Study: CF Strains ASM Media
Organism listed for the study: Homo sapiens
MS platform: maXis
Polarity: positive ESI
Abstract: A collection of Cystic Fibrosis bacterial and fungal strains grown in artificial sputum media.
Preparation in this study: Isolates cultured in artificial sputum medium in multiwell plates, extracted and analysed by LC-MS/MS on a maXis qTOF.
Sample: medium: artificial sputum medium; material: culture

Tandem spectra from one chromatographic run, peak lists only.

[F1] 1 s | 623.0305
m/z 331.953 | abundance 18
m/z 393.971 | abundance 39
m/z 413.976 | abundance 17
m/z 415.970 | abundance 19
m/z 455.991 | abundance 26
m/z 475.995 | abundance 35
m/z 477.986 | abundance 34
m/z 540.007 | abundance 65
m/z 558.013 | abundance 23
m/z 623.033 | abundance 100

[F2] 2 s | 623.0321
m/z 291.941 | abundance 21
m/z 393.972 | abundance 34
m/z 413.976 | abundance 39
m/z 415.972 | abundance 24
m/z 455.986 | abundance 36
m/z 477.991 | abundance 50
m/z 540.005 | abundance 94
m/z 541.012 | abundance 28
m/z 558.017 | abundance 27
m/z 623.029 | abundance 100

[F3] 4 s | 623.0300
m/z 331.948 | abundance 18
m/z 333.950 | abundance 19
m/z 415.973 | abundance 36
m/z 455.989 | abundance 53
m/z 477.989 | abundance 37
m/z 540.006 | abundance 66
m/z 541.013 | abundance 18
m/z 558.020 | abundance 26
m/z 602.802 | abundance 18
m/z 623.034 | abundance 100

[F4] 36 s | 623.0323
m/z 353.956 | abundance 13
m/z 393.971 | abundance 28
m/z 415.968 | abundance 23
m/z 455.992 | abundance 21
m/z 475.998 | abundance 28
m/z 477.994 | abundance 25
m/z 520.011 | abundance 17
m/z 540.006 | abundance 58
m/z 558.019 | abundance 17
m/z 623.032 | abundance 100

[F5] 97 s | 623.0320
m/z 331.951 | abundance 33
m/z 351.955 | abundance 20
m/z 393.973 | abundance 32
m/z 413.975 | abundance 46
m/z 415.968 | abundance 22
m/z 455.980 | abundance 33
m/z 540.004 | abundance 90
m/z 541.005 | abundance 39
m/z 558.017 | abundance 70
m/z 623.037 | abundance 100

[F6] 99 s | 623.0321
m/z 331.968 | abundance 28
m/z 393.974 | abundance 28
m/z 413.982 | abundance 26
m/z 415.974 | abundance 25
m/z 455.987 | abundance 46
m/z 475.989 | abundance 51
m/z 477.990 | abundance 60
m/z 540.009 | abundance 98
m/z 558.017 | abundance 40
m/z 623.033 | abundance 100

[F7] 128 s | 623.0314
m/z 274.936 | abundance 31
m/z 292.934 | abundance 24
m/z 311.951 | abundance 25
m/z 415.970 | abundance 33
m/z 455.988 | abundance 30
m/z 476.003 | abundance 22
m/z 477.990 | abundance 57
m/z 540.004 | abundance 100
m/z 541.009 | abundance 27
m/z 623.030 | abundance 73

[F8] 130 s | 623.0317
m/z 351.965 | abundance 17
m/z 373.962 | abundance 15
m/z 393.973 | abundance 19
m/z 413.977 | abundance 28
m/z 415.974 | abundance 18
m/z 476.001 | abundance 15
m/z 477.992 | abundance 32
m/z 540.006 | abundance 100
m/z 558.020 | abundance 17
m/z 623.031 | abundance 65

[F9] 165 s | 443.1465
m/z 110.971 | abundance 7
m/z 136.063 | abundance 11
m/z 136.160 | abundance 9
m/z 152.057 | abundance 8
m/z 208.080 | abundance 7
m/z 233.069 | abundance 100
m/z 233.111 | abundance 8
m/z 234.071 | abundance 33
m/z 251.072 | abundance 9
m/z 314.681 | abundance 8

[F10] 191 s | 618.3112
m/z 183.117 | abundance 36
m/z 228.134 | abundance 54
m/z 245.949 | abundance 36
m/z 331.947 | abundance 42
m/z 393.964 | abundance 63
m/z 413.971 | abundance 100
m/z 415.973 | abundance 69
m/z 477.987 | abundance 52
m/z 540.008 | abundance 83
m/z 558.012 | abundance 42

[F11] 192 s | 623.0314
m/z 331.219 | abundance 19
m/z 331.987 | abundance 20
m/z 393.963 | abundance 19
m/z 413.979 | abundance 24
m/z 415.973 | abundance 27
m/z 475.997 | abundance 38
m/z 477.991 | abundance 33
m/z 540.005 | abundance 61
m/z 558.015 | abundance 41
m/z 623.034 | abundance 100

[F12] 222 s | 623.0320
m/z 354.944 | abundance 24
m/z 393.974 | abundance 57
m/z 394.971 | abundance 24
m/z 413.974 | abundance 30
m/z 415.977 | abundance 22
m/z 455.995 | abundance 32
m/z 477.990 | abundance 52
m/z 540.008 | abundance 100
m/z 558.023 | abundance 43
m/z 623.029 | abundance 97

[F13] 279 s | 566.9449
m/z 137.022 | abundance 23
m/z 148.993 | abundance 17
m/z 273.986 | abundance 16
m/z 293.969 | abundance 100
m/z 294.970 | abundance 19
m/z 295.968 | abundance 45
m/z 296.967 | abundance 11
m/z 297.968 | abundance 16
m/z 309.980 | abundance 17
m/z 311.937 | abundance 17

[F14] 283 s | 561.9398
m/z 137.024 | abundance 19
m/z 271.986 | abundance 35
m/z 272.991 | abundance 13
m/z 273.985 | abundance 32
m/z 293.970 | abundance 100
m/z 329.944 | abundance 11
m/z 345.947 | abundance 15
m/z 347.951 | abundance 12
m/z 481.966 | abundance 9
m/z 525.230 | abundance 12

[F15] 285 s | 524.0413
m/z 205.081 | abundance 13
m/z 233.076 | abundance 15
m/z 292.352 | abundance 13
m/z 293.093 | abundance 25
m/z 301.057 | abundance 17
m/z 319.076 | abundance 20
m/z 329.058 | abundance 24
m/z 361.082 | abundance 32
m/z 389.076 | abundance 100
m/z 390.077 | abundance 22

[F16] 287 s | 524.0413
m/z 205.076 | abundance 19
m/z 233.073 | abundance 15
m/z 273.067 | abundance 36
m/z 293.090 | abundance 29
m/z 301.060 | abundance 25
m/z 361.082 | abundance 30
m/z 389.076 | abundance 100
m/z 390.079 | abundance 33
m/z 408.081 | abundance 19
m/z 524.043 | abundance 27

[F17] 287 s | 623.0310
m/z 146.030 | abundance 28
m/z 331.956 | abundance 47
m/z 475.999 | abundance 31
m/z 477.989 | abundance 100
m/z 540.002 | abundance 53
m/z 541.013 | abundance 27
m/z 542.010 | abundance 26
m/z 558.023 | abundance 57
m/z 559.005 | abundance 35
m/z 623.030 | abundance 63

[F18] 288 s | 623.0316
m/z 83.060 | abundance 27
m/z 185.033 | abundance 26
m/z 288.926 | abundance 41
m/z 331.950 | abundance 28
m/z 336.942 | abundance 39
m/z 393.969 | abundance 57
m/z 477.988 | abundance 40
m/z 540.004 | abundance 100
m/z 558.016 | abundance 29
m/z 623.033 | abundance 87

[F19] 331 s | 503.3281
m/z 202.107 | abundance 7
m/z 243.958 | abundance 7
m/z 244.169 | abundance 51
m/z 245.174 | abundance 19
m/z 260.163 | abundance 100
m/z 260.202 | abundance 6
m/z 261.170 | abundance 20
m/z 261.214 | abundance 7
m/z 321.032 | abundance 7
m/z 380.273 | abundance 7

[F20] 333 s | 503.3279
m/z 105.978 | abundance 13
m/z 236.090 | abundance 14
m/z 244.168 | abundance 86
m/z 244.219 | abundance 16
m/z 245.174 | abundance 34
m/z 260.164 | abundance 100
m/z 261.166 | abundance 13
m/z 339.168 | abundance 15
m/z 402.067 | abundance 14
m/z 412.121 | abundance 22

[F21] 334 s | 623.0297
m/z 164.032 | abundance 18
m/z 291.947 | abundance 21
m/z 329.966 | abundance 17
m/z 367.992 | abundance 21
m/z 455.983 | abundance 21
m/z 475.998 | abundance 24
m/z 477.988 | abundance 17
m/z 540.006 | abundance 65
m/z 621.421 | abundance 100
m/z 623.029 | abundance 76

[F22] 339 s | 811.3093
m/z 116.992 | abundance 3
m/z 323.358 | abundance 3
m/z 409.165 | abundance 8
m/z 410.183 | abundance 3
m/z 425.136 | abundance 100
m/z 425.284 | abundance 3
m/z 426.140 | abundance 27
m/z 426.193 | abundance 3
m/z 427.135 | abundance 16
m/z 428.180 | abundance 3

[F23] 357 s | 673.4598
m/z 230.965 | abundance 8
m/z 319.227 | abundance 7
m/z 335.193 | abundance 10
m/z 341.206 | abundance 83
m/z 342.211 | abundance 15
m/z 346.211 | abundance 7
m/z 357.203 | abundance 10
m/z 359.215 | abundance 100
m/z 360.220 | abundance 18
m/z 361.210 | abundance 7

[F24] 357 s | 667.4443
m/z 263.203 | abundance 17
m/z 335.188 | abundance 31
m/z 337.236 | abundance 18
m/z 352.208 | abundance 43
m/z 353.199 | abundance 100
m/z 354.203 | abundance 40
m/z 357.198 | abundance 27
m/z 371.213 | abundance 25
m/z 631.427 | abundance 50
m/z 632.430 | abundance 26

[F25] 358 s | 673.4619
m/z 119.864 | abundance 12
m/z 194.111 | abundance 13
m/z 319.229 | abundance 12
m/z 341.206 | abundance 100
m/z 342.209 | abundance 22
m/z 348.267 | abundance 13
m/z 359.217 | abundance 75
m/z 360.216 | abundance 34
m/z 361.238 | abundance 11
m/z 564.159 | abundance 12

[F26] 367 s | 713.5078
m/z 158.936 | abundance 4
m/z 224.143 | abundance 5
m/z 280.261 | abundance 6
m/z 282.277 | abundance 20
m/z 283.278 | abundance 9
m/z 299.306 | abundance 100
m/z 300.310 | abundance 15
m/z 300.343 | abundance 5
m/z 437.191 | abundance 7
m/z 438.189 | abundance 9

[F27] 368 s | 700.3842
m/z 184.074 | abundance 5
m/z 199.912 | abundance 4
m/z 263.075 | abundance 4
m/z 286.181 | abundance 100
m/z 287.185 | abundance 23
m/z 288.189 | abundance 3
m/z 366.948 | abundance 3
m/z 437.192 | abundance 11
m/z 477.183 | abundance 3
m/z 580.126 | abundance 3

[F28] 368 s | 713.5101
m/z 115.077 | abundance 10
m/z 203.032 | abundance 7
m/z 280.260 | abundance 15
m/z 282.278 | abundance 30
m/z 283.284 | abundance 7
m/z 298.280 | abundance 9
m/z 299.306 | abundance 100
m/z 300.307 | abundance 34
m/z 301.313 | abundance 6
m/z 437.193 | abundance 22

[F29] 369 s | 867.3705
m/z 185.131 | abundance 8
m/z 277.158 | abundance 8
m/z 335.281 | abundance 8
m/z 415.239 | abundance 9
m/z 418.140 | abundance 9
m/z 437.194 | abundance 17
m/z 438.198 | abundance 8
m/z 453.167 | abundance 100
m/z 454.174 | abundance 27
m/z 455.165 | abundance 21

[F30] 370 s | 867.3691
m/z 341.306 | abundance 15
m/z 357.148 | abundance 18
m/z 416.191 | abundance 16
m/z 437.197 | abundance 23
m/z 453.168 | abundance 100
m/z 453.232 | abundance 18
m/z 454.170 | abundance 64
m/z 455.172 | abundance 16
m/z 621.016 | abundance 15
m/z 717.184 | abundance 14

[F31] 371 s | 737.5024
m/z 115.035 | abundance 17
m/z 117.092 | abundance 23
m/z 276.238 | abundance 13
m/z 323.301 | abundance 19
m/z 437.195 | abundance 69
m/z 438.202 | abundance 24
m/z 439.202 | abundance 25
m/z 458.281 | abundance 12
m/z 543.274 | abundance 13
m/z 737.502 | abundance 100

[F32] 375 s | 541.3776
m/z 79.873 | abundance 2
m/z 117.153 | abundance 2
m/z 148.954 | abundance 2
m/z 191.126 | abundance 2
m/z 241.073 | abundance 2
m/z 270.186 | abundance 73
m/z 271.188 | abundance 20
m/z 272.201 | abundance 100
m/z 273.201 | abundance 29

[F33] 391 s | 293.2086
m/z 146.952 | abundance 4
m/z 159.068 | abundance 5
m/z 167.074 | abundance 5
m/z 168.084 | abundance 19
m/z 183.068 | abundance 7
m/z 184.076 | abundance 100
m/z 184.161 | abundance 7
m/z 185.083 | abundance 26
m/z 198.091 | abundance 6
m/z 210.093 | abundance 5

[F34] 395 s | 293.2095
m/z 159.069 | abundance 53
m/z 168.081 | abundance 29
m/z 172.075 | abundance 24
m/z 184.077 | abundance 100
m/z 185.085 | abundance 21
m/z 196.075 | abundance 20
m/z 198.090 | abundance 18
m/z 210.090 | abundance 29
m/z 224.106 | abundance 17
m/z 236.106 | abundance 18

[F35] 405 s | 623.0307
m/z 202.913 | abundance 27
m/z 204.974 | abundance 27
m/z 211.133 | abundance 29
m/z 291.199 | abundance 32
m/z 393.970 | abundance 42
m/z 476.000 | abundance 37
m/z 477.989 | abundance 31
m/z 540.006 | abundance 100
m/z 621.427 | abundance 83
m/z 623.031 | abundance 80

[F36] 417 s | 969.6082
m/z 168.982 | abundance 10
m/z 171.138 | abundance 9
m/z 213.110 | abundance 10
m/z 374.738 | abundance 8
m/z 444.128 | abundance 9
m/z 640.978 | abundance 9
m/z 673.381 | abundance 100
m/z 674.383 | abundance 61
m/z 675.384 | abundance 27
m/z 676.148 | abundance 8

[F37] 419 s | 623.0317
m/z 292.922 | abundance 31
m/z 327.339 | abundance 41
m/z 328.225 | abundance 35
m/z 331.951 | abundance 29
m/z 393.975 | abundance 47
m/z 413.978 | abundance 37
m/z 540.004 | abundance 100
m/z 541.006 | abundance 35
m/z 558.015 | abundance 35
m/z 623.029 | abundance 78

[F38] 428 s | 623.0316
m/z 267.944 | abundance 23
m/z 351.978 | abundance 20
m/z 393.969 | abundance 35
m/z 455.991 | abundance 29
m/z 475.994 | abundance 32
m/z 477.999 | abundance 22
m/z 539.241 | abundance 22
m/z 540.011 | abundance 100
m/z 558.019 | abundance 24
m/z 623.029 | abundance 75

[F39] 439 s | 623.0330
m/z 251.265 | abundance 31
m/z 331.954 | abundance 61
m/z 333.949 | abundance 28
m/z 415.974 | abundance 36
m/z 476.000 | abundance 30
m/z 477.992 | abundance 30
m/z 540.003 | abundance 95
m/z 541.014 | abundance 36
m/z 620.391 | abundance 38
m/z 623.029 | abundance 100

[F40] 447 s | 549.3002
m/z 215.110 | abundance 21
m/z 233.118 | abundance 23
m/z 247.202 | abundance 15
m/z 249.148 | abundance 15
m/z 291.231 | abundance 34
m/z 319.225 | abundance 23
m/z 362.351 | abundance 16
m/z 379.168 | abundance 100
m/z 380.168 | abundance 21
m/z 549.299 | abundance 24

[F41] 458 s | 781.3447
m/z 184.073 | abundance 100
m/z 282.287 | abundance 11
m/z 345.117 | abundance 15
m/z 348.014 | abundance 14
m/z 413.127 | abundance 12
m/z 575.495 | abundance 14
m/z 602.461 | abundance 12
m/z 611.255 | abundance 12
m/z 723.391 | abundance 33
m/z 724.391 | abundance 22

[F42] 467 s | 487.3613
m/z 164.923 | abundance 11
m/z 224.095 | abundance 10
m/z 239.239 | abundance 10
m/z 277.048 | abundance 10
m/z 279.080 | abundance 11
m/z 319.235 | abundance 10
m/z 353.102 | abundance 11
m/z 445.267 | abundance 10
m/z 485.363 | abundance 11
m/z 487.359 | abundance 100

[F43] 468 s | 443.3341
m/z 80.946 | abundance 14
m/z 95.090 | abundance 12
m/z 145.018 | abundance 11
m/z 163.083 | abundance 11
m/z 192.177 | abundance 9
m/z 240.037 | abundance 9
m/z 283.260 | abundance 10
m/z 341.318 | abundance 16
m/z 342.315 | abundance 9
m/z 443.336 | abundance 100

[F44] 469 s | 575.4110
m/z 149.019 | abundance 11
m/z 159.119 | abundance 12
m/z 167.083 | abundance 13
m/z 209.076 | abundance 13
m/z 243.018 | abundance 11
m/z 261.070 | abundance 11
m/z 266.792 | abundance 15
m/z 379.170 | abundance 100
m/z 380.174 | abundance 17
m/z 575.416 | abundance 45

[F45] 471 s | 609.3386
m/z 207.023 | abundance 9
m/z 262.031 | abundance 9
m/z 262.984 | abundance 9
m/z 295.165 | abundance 10
m/z 310.303 | abundance 9
m/z 317.200 | abundance 9
m/z 379.182 | abundance 8
m/z 381.269 | abundance 8
m/z 567.994 | abundance 9
m/z 609.338 | abundance 100

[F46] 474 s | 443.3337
m/z 100.031 | abundance 16
m/z 176.073 | abundance 12
m/z 233.110 | abundance 42
m/z 234.114 | abundance 11
m/z 243.297 | abundance 11
m/z 284.267 | abundance 15
m/z 395.299 | abundance 12
m/z 399.233 | abundance 12
m/z 440.448 | abundance 13
m/z 443.334 | abundance 100

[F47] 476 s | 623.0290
m/z 203.997 | abundance 27
m/z 293.161 | abundance 23
m/z 321.240 | abundance 27
m/z 322.247 | abundance 36
m/z 331.946 | abundance 36
m/z 477.993 | abundance 66
m/z 540.011 | abundance 64
m/z 558.022 | abundance 47
m/z 619.318 | abundance 25
m/z 623.027 | abundance 100

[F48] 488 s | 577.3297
m/z 104.994 | abundance 20
m/z 123.116 | abundance 17
m/z 215.106 | abundance 20
m/z 233.113 | abundance 31
m/z 284.160 | abundance 15
m/z 305.149 | abundance 18
m/z 379.170 | abundance 100
m/z 407.204 | abundance 41
m/z 519.453 | abundance 16
m/z 575.419 | abundance 24

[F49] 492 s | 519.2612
m/z 140.054 | abundance 16
m/z 219.036 | abundance 19
m/z 251.161 | abundance 12
m/z 264.270 | abundance 16
m/z 308.108 | abundance 25
m/z 308.261 | abundance 12
m/z 343.222 | abundance 12
m/z 363.172 | abundance 12
m/z 373.169 | abundance 13
m/z 519.257 | abundance 100

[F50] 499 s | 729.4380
m/z 133.092 | abundance 17
m/z 177.106 | abundance 17
m/z 184.075 | abundance 79
m/z 315.102 | abundance 22
m/z 437.327 | abundance 31
m/z 531.271 | abundance 25
m/z 584.391 | abundance 17
m/z 589.515 | abundance 23
m/z 591.539 | abundance 18
m/z 729.434 | abundance 100

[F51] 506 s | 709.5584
m/z 184.077 | abundance 8
m/z 186.078 | abundance 5
m/z 353.266 | abundance 100
m/z 354.270 | abundance 23
m/z 378.300 | abundance 7
m/z 378.336 | abundance 6
m/z 379.282 | abundance 76
m/z 379.336 | abundance 7
m/z 380.284 | abundance 33
m/z 541.294 | abundance 5

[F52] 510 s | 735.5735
m/z 69.093 | abundance 2
m/z 87.045 | abundance 2
m/z 120.969 | abundance 3
m/z 184.073 | abundance 32
m/z 185.075 | abundance 2
m/z 379.282 | abundance 100
m/z 380.287 | abundance 29
m/z 381.290 | abundance 5
m/z 591.516 | abundance 3
m/z 592.536 | abundance 4

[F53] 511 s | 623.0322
m/z 125.993 | abundance 40
m/z 184.074 | abundance 37
m/z 264.270 | abundance 59
m/z 325.281 | abundance 52
m/z 368.353 | abundance 36
m/z 457.981 | abundance 39
m/z 477.990 | abundance 45
m/z 540.010 | abundance 100
m/z 558.016 | abundance 34
m/z 623.030 | abundance 81

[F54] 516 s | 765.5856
m/z 119.084 | abundance 5
m/z 184.073 | abundance 26
m/z 185.075 | abundance 8
m/z 211.123 | abundance 6
m/z 409.249 | abundance 8
m/z 409.294 | abundance 100
m/z 410.294 | abundance 25
m/z 625.537 | abundance 6
m/z 627.536 | abundance 7
m/z 761.581 | abundance 6

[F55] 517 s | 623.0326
m/z 117.095 | abundance 25
m/z 264.267 | abundance 53
m/z 341.295 | abundance 22
m/z 413.974 | abundance 32
m/z 476.003 | abundance 25
m/z 477.991 | abundance 38
m/z 540.008 | abundance 86
m/z 558.022 | abundance 57
m/z 558.066 | abundance 22
m/z 623.034 | abundance 100

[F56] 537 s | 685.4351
m/z 104.104 | abundance 11
m/z 113.031 | abundance 11
m/z 163.040 | abundance 12
m/z 186.081 | abundance 11
m/z 264.272 | abundance 10
m/z 277.256 | abundance 11
m/z 320.256 | abundance 11
m/z 549.489 | abundance 12
m/z 681.508 | abundance 11
m/z 685.440 | abundance 100

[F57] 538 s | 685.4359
m/z 118.089 | abundance 13
m/z 119.958 | abundance 15
m/z 184.072 | abundance 22
m/z 196.035 | abundance 14
m/z 302.216 | abundance 14
m/z 359.314 | abundance 14
m/z 498.280 | abundance 15
m/z 608.402 | abundance 18
m/z 640.460 | abundance 14
m/z 685.436 | abundance 100

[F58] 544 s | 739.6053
m/z 120.966 | abundance 6
m/z 164.009 | abundance 10
m/z 184.073 | abundance 12
m/z 185.074 | abundance 4
m/z 381.298 | abundance 100
m/z 382.301 | abundance 22
m/z 383.304 | abundance 6
m/z 599.493 | abundance 9
m/z 600.505 | abundance 4
m/z 601.512 | abundance 4

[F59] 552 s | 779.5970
m/z 113.143 | abundance 7
m/z 115.968 | abundance 6
m/z 184.075 | abundance 100
m/z 185.077 | abundance 11
m/z 186.081 | abundance 7
m/z 381.296 | abundance 19
m/z 421.292 | abundance 83
m/z 422.292 | abundance 20
m/z 424.283 | abundance 7
m/z 721.471 | abundance 15

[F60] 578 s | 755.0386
m/z 117.092 | abundance 22
m/z 157.100 | abundance 19
m/z 175.134 | abundance 15
m/z 184.073 | abundance 100
m/z 186.125 | abundance 18
m/z 204.147 | abundance 10
m/z 215.141 | abundance 15
m/z 233.176 | abundance 23
m/z 353.257 | abundance 13
m/z 751.626 | abundance 13

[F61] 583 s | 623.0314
m/z 252.265 | abundance 55
m/z 264.269 | abundance 83
m/z 331.953 | abundance 30
m/z 455.987 | abundance 64
m/z 457.975 | abundance 40
m/z 475.993 | abundance 33
m/z 477.980 | abundance 57
m/z 540.006 | abundance 100
m/z 558.021 | abundance 31
m/z 623.033 | abundance 61

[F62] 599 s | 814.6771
m/z 146.984 | abundance 7
m/z 184.074 | abundance 100
m/z 185.076 | abundance 12
m/z 264.268 | abundance 22
m/z 429.282 | abundance 15
m/z 604.613 | abundance 11
m/z 616.603 | abundance 19
m/z 617.613 | abundance 11
m/z 634.620 | abundance 8
m/z 649.447 | abundance 9

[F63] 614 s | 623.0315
m/z 264.270 | abundance 100
m/z 265.283 | abundance 31
m/z 282.278 | abundance 32
m/z 331.951 | abundance 29
m/z 475.986 | abundance 27
m/z 477.998 | abundance 30
m/z 540.005 | abundance 34
m/z 558.015 | abundance 27
m/z 558.084 | abundance 26
m/z 623.032 | abundance 45

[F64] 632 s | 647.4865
m/z 107.088 | abundance 14
m/z 262.254 | abundance 23
m/z 264.267 | abundance 97
m/z 292.294 | abundance 15
m/z 314.280 | abundance 18
m/z 337.234 | abundance 19
m/z 645.364 | abundance 19
m/z 645.474 | abundance 15
m/z 645.804 | abundance 14
m/z 647.487 | abundance 100

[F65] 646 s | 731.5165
m/z 157.120 | abundance 30
m/z 184.074 | abundance 100
m/z 264.181 | abundance 15
m/z 302.216 | abundance 14
m/z 331.242 | abundance 13
m/z 589.514 | abundance 29
m/z 590.531 | abundance 20
m/z 591.539 | abundance 21
m/z 619.521 | abundance 15
m/z 727.498 | abundance 13

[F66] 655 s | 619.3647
m/z 264.270 | abundance 26
m/z 289.938 | abundance 25
m/z 295.268 | abundance 27
m/z 313.180 | abundance 100
m/z 314.185 | abundance 42
m/z 394.967 | abundance 24
m/z 540.008 | abundance 33
m/z 553.388 | abundance 57
m/z 558.016 | abundance 28
m/z 619.365 | abundance 100

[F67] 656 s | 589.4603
m/z 87.047 | abundance 10
m/z 120.065 | abundance 11
m/z 230.243 | abundance 10
m/z 304.268 | abundance 10
m/z 310.307 | abundance 34
m/z 345.213 | abundance 11
m/z 496.826 | abundance 13
m/z 500.319 | abundance 10
m/z 587.545 | abundance 100
m/z 589.465 | abundance 19

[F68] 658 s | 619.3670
m/z 263.197 | abundance 47
m/z 264.265 | abundance 49
m/z 331.950 | abundance 49
m/z 477.994 | abundance 42
m/z 539.998 | abundance 79
m/z 553.378 | abundance 39
m/z 559.516 | abundance 36
m/z 573.355 | abundance 42
m/z 616.422 | abundance 44
m/z 619.363 | abundance 100

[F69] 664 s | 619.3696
m/z 169.005 | abundance 20
m/z 195.093 | abundance 19
m/z 227.022 | abundance 20
m/z 540.001 | abundance 41
m/z 573.354 | abundance 21
m/z 573.624 | abundance 22
m/z 616.560 | abundance 24
m/z 617.416 | abundance 19
m/z 617.561 | abundance 25
m/z 619.362 | abundance 100

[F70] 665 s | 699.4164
m/z 65.941 | abundance 8
m/z 139.005 | abundance 7
m/z 184.076 | abundance 27
m/z 243.124 | abundance 8
m/z 429.723 | abundance 7
m/z 432.323 | abundance 7
m/z 433.295 | abundance 7
m/z 440.354 | abundance 7
m/z 631.495 | abundance 10
m/z 699.418 | abundance 100

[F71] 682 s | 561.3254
m/z 81.032 | abundance 17
m/z 281.293 | abundance 17
m/z 282.277 | abundance 22
m/z 310.319 | abundance 15
m/z 329.212 | abundance 15
m/z 398.460 | abundance 14
m/z 515.208 | abundance 15
m/z 559.372 | abundance 78
m/z 559.517 | abundance 52
m/z 561.325 | abundance 100

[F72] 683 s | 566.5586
m/z 249.846 | abundance 14
m/z 264.267 | abundance 68
m/z 265.316 | abundance 15
m/z 281.295 | abundance 17
m/z 282.278 | abundance 100
m/z 282.309 | abundance 20
m/z 299.300 | abundance 23
m/z 310.312 | abundance 68
m/z 311.305 | abundance 18
m/z 327.334 | abundance 14

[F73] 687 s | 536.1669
m/z 147.068 | abundance 33
m/z 149.046 | abundance 64
m/z 239.096 | abundance 31
m/z 262.253 | abundance 51
m/z 264.266 | abundance 50
m/z 281.297 | abundance 71
m/z 282.280 | abundance 100
m/z 299.062 | abundance 92
m/z 299.305 | abundance 56
m/z 300.061 | abundance 33

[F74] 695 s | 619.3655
m/z 155.068 | abundance 29
m/z 157.105 | abundance 28
m/z 257.191 | abundance 30
m/z 264.269 | abundance 59
m/z 540.011 | abundance 43
m/z 572.542 | abundance 33
m/z 573.371 | abundance 29
m/z 588.380 | abundance 28
m/z 614.991 | abundance 28
m/z 619.365 | abundance 100

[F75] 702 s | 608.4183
m/z 169.057 | abundance 7
m/z 227.123 | abundance 7
m/z 438.194 | abundance 5
m/z 559.358 | abundance 5
m/z 604.296 | abundance 5
m/z 604.575 | abundance 7
m/z 605.473 | abundance 6
m/z 605.553 | abundance 5
m/z 606.489 | abundance 5
m/z 608.418 | abundance 100

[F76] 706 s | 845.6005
m/z 87.043 | abundance 13
m/z 157.015 | abundance 13
m/z 157.118 | abundance 12
m/z 258.145 | abundance 17
m/z 260.164 | abundance 100
m/z 260.198 | abundance 19
m/z 261.168 | abundance 39
m/z 264.266 | abundance 12
m/z 271.217 | abundance 16
m/z 780.548 | abundance 16

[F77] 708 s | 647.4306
m/z 262.253 | abundance 16
m/z 264.267 | abundance 17
m/z 345.272 | abundance 15
m/z 576.490 | abundance 29
m/z 577.499 | abundance 17
m/z 608.424 | abundance 100
m/z 608.472 | abundance 15
m/z 609.414 | abundance 32
m/z 610.426 | abundance 31
m/z 643.280 | abundance 20

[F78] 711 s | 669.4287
m/z 115.090 | abundance 15
m/z 139.128 | abundance 15
m/z 153.129 | abundance 16
m/z 203.126 | abundance 26
m/z 272.094 | abundance 13
m/z 298.890 | abundance 14
m/z 530.356 | abundance 13
m/z 606.978 | abundance 14
m/z 667.557 | abundance 14
m/z 669.437 | abundance 100

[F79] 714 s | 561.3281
m/z 81.068 | abundance 14
m/z 226.115 | abundance 14
m/z 296.972 | abundance 12
m/z 299.302 | abundance 20
m/z 300.207 | abundance 12
m/z 515.326 | abundance 16
m/z 559.378 | abundance 48
m/z 559.448 | abundance 13
m/z 559.515 | abundance 100
m/z 561.323 | abundance 73

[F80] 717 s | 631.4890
m/z 181.200 | abundance 14
m/z 240.965 | abundance 14
m/z 265.187 | abundance 12
m/z 293.212 | abundance 12
m/z 375.249 | abundance 34
m/z 489.415 | abundance 12
m/z 531.383 | abundance 12
m/z 565.269 | abundance 13
m/z 584.025 | abundance 12
m/z 631.488 | abundance 100

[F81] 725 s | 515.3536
m/z 86.033 | abundance 11
m/z 217.102 | abundance 12
m/z 256.268 | abundance 20
m/z 259.784 | abundance 12
m/z 336.804 | abundance 12
m/z 381.807 | abundance 13
m/z 406.352 | abundance 11
m/z 429.266 | abundance 11
m/z 459.419 | abundance 14
m/z 515.356 | abundance 100

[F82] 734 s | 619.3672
m/z 184.078 | abundance 14
m/z 265.985 | abundance 15
m/z 327.231 | abundance 19
m/z 455.991 | abundance 17
m/z 477.996 | abundance 14
m/z 540.005 | abundance 25
m/z 571.350 | abundance 15
m/z 603.014 | abundance 14
m/z 617.413 | abundance 22
m/z 619.369 | abundance 100

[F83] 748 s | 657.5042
m/z 122.026 | abundance 12
m/z 283.260 | abundance 13
m/z 317.206 | abundance 57
m/z 317.275 | abundance 13
m/z 318.207 | abundance 14
m/z 373.236 | abundance 23
m/z 476.492 | abundance 12
m/z 575.261 | abundance 14
m/z 591.516 | abundance 13
m/z 657.503 | abundance 100

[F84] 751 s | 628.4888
m/z 82.949 | abundance 14
m/z 268.855 | abundance 12
m/z 273.279 | abundance 13
m/z 337.274 | abundance 12
m/z 340.366 | abundance 11
m/z 560.501 | abundance 100
m/z 560.638 | abundance 15
m/z 561.509 | abundance 53
m/z 562.510 | abundance 25
m/z 625.563 | abundance 14

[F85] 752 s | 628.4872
m/z 107.966 | abundance 9
m/z 115.086 | abundance 7
m/z 263.265 | abundance 9
m/z 281.243 | abundance 7
m/z 423.347 | abundance 8
m/z 560.498 | abundance 100
m/z 561.503 | abundance 59
m/z 562.498 | abundance 13
m/z 564.150 | abundance 8
m/z 625.631 | abundance 8

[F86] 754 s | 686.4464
m/z 117.095 | abundance 16
m/z 216.923 | abundance 15
m/z 282.284 | abundance 14
m/z 311.246 | abundance 13
m/z 377.313 | abundance 13
m/z 560.503 | abundance 100
m/z 561.508 | abundance 37
m/z 617.519 | abundance 14
m/z 684.534 | abundance 14
m/z 686.442 | abundance 19

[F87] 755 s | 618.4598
m/z 80.950 | abundance 16
m/z 109.066 | abundance 15
m/z 118.961 | abundance 22
m/z 265.278 | abundance 14
m/z 560.115 | abundance 14
m/z 560.503 | abundance 94
m/z 561.504 | abundance 100
m/z 562.509 | abundance 23
m/z 573.365 | abundance 19
m/z 615.581 | abundance 27

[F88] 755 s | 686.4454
m/z 87.046 | abundance 12
m/z 101.068 | abundance 11
m/z 203.129 | abundance 10
m/z 319.144 | abundance 11
m/z 336.362 | abundance 11
m/z 560.499 | abundance 100
m/z 561.507 | abundance 42
m/z 616.595 | abundance 10
m/z 683.414 | abundance 12
m/z 684.570 | abundance 10

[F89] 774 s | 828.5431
m/z 83.063 | abundance 9
m/z 124.084 | abundance 16
m/z 125.069 | abundance 10
m/z 163.098 | abundance 10
m/z 164.115 | abundance 10
m/z 165.115 | abundance 22
m/z 166.098 | abundance 100
m/z 184.166 | abundance 10
m/z 537.394 | abundance 10
m/z 686.439 | abundance 9

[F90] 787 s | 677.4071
m/z 439.201 | abundance 13
m/z 495.264 | abundance 65
m/z 496.266 | abundance 25
m/z 551.328 | abundance 78
m/z 552.328 | abundance 16
m/z 607.387 | abundance 100
m/z 608.391 | abundance 23
m/z 663.451 | abundance 40
m/z 664.453 | abundance 15
m/z 677.406 | abundance 24

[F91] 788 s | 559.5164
m/z 135.005 | abundance 13
m/z 208.892 | abundance 15
m/z 213.915 | abundance 16
m/z 216.925 | abundance 15
m/z 251.195 | abundance 13
m/z 286.989 | abundance 16
m/z 302.806 | abundance 13
m/z 458.127 | abundance 13
m/z 489.362 | abundance 13
m/z 559.516 | abundance 100

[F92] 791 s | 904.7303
m/z 242.283 | abundance 100
m/z 243.288 | abundance 54
m/z 247.170 | abundance 25
m/z 283.021 | abundance 20
m/z 551.342 | abundance 20
m/z 607.400 | abundance 14
m/z 608.394 | abundance 13
m/z 636.667 | abundance 13
m/z 663.467 | abundance 15
m/z 699.892 | abundance 13

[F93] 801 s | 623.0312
m/z 248.985 | abundance 45
m/z 393.980 | abundance 43
m/z 413.989 | abundance 52
m/z 477.993 | abundance 56
m/z 478.434 | abundance 38
m/z 478.995 | abundance 41
m/z 495.488 | abundance 45
m/z 540.010 | abundance 61
m/z 558.016 | abundance 55
m/z 623.031 | abundance 100
